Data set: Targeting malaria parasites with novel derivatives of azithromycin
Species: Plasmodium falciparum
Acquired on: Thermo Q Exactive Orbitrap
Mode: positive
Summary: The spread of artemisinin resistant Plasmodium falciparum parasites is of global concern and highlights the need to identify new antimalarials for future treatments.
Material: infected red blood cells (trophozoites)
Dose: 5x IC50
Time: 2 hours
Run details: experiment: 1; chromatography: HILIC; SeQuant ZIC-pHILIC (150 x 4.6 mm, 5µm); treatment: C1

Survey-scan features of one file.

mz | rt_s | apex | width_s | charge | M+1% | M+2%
157.080 | 877 | 2.6e5 | 23 | - | - | -
430.229 | 878 | 8.6e5 | 12 | - | - | -
271.090 | 878 | 4.1e5 | 12 | 1 | 16 | -
102.055 | 878 | 4.7e5 | 14 | - | - | -
148.060 | 879 | 3.2e7 | 14 | 1 | 6 | 1
170.042 | 879 | 2.5e6 | 12 | 1 | 6 | -
317.095 | 879 | 4.8e5 | 11 | 1 | 8 | -
339.077 | 879 | 4.3e5 | 12 | 1 | 11 | -
276.155 | 879 | 4.2e5 | 11 | 1 | 14 | -
216.120 | 879 | 4.1e5 | 14 | 2 | 24 | -
186.016 | 879 | 3.6e5 | 12 | - | - | -
192.024 | 881 | 5.7e5 | 17 | - | - | -
316.150 | 881 | 5.6e5 | 14 | 1 | 16 | -
234.077 | 881 | 4.3e5 | 41 | - | - | -
276.728 | 881 | 4.1e5 | 96 | - | - | -
361.059 | 881 | 3.4e5 | 14 | 1 | 13 | -
335.064 | 883 | 2.9e5 | 10 | 1 | 10 | -
350.106 | 884 | 3.9e5 | 13 | 1 | 17 | -
383.115 | 885 | 5.8e5 | 10 | - | - | -
203.053 | 888 | 1.6e6 | 16 | 1 | 7 | -
219.026 | 888 | 3.5e5 | 16 | 1 | 7 | -
169.058 | 889 | 1.4e6 | 13 | 1 | 7 | -
147.064 | 890 | 4.0e5 | 14 | - | - | -
185.032 | 891 | 5.0e5 | 14 | 1 | 5 | 8
147.076 | 892 | 5.3e7 | 14 | 1 | 5 | 1
130.050 | 892 | 1.5e7 | 17 | 1 | 6 | 1
148.073 | 892 | 4.2e5 | 20 | - | - | -
331.254 | 892 | 2.5e5 | 116 | - | - | -
167.034 | 892 | 2.2e5 | 74 | - | - | -
87.044 | 897 | 3.6e5 | 5 | - | - | -
302.134 | 898 | 9.0e5 | 21 | 1 | 13 | -
245.061 | 900 | 9.1e5 | 14 | - | - | -
156.027 | 901 | 9.7e5 | 11 | 1 | 3 | -
511.097 | 901 | 2.3e5 | 13 | 1 | 22 | -
134.045 | 902 | 2.0e6 | 13 | 1 | 5 | -
489.115 | 902 | 8.1e5 | 14 | 1 | 18 | -
178.009 | 902 | 3.8e5 | 16 | - | - | -
315.158 | 902 | 3.2e5 | 15 | - | - | -
86.060 | 902 | 2.8e5 | 16 | 1 | 5 | -
415.229 | 902 | 2.4e5 | 14 | 1 | 19 | -
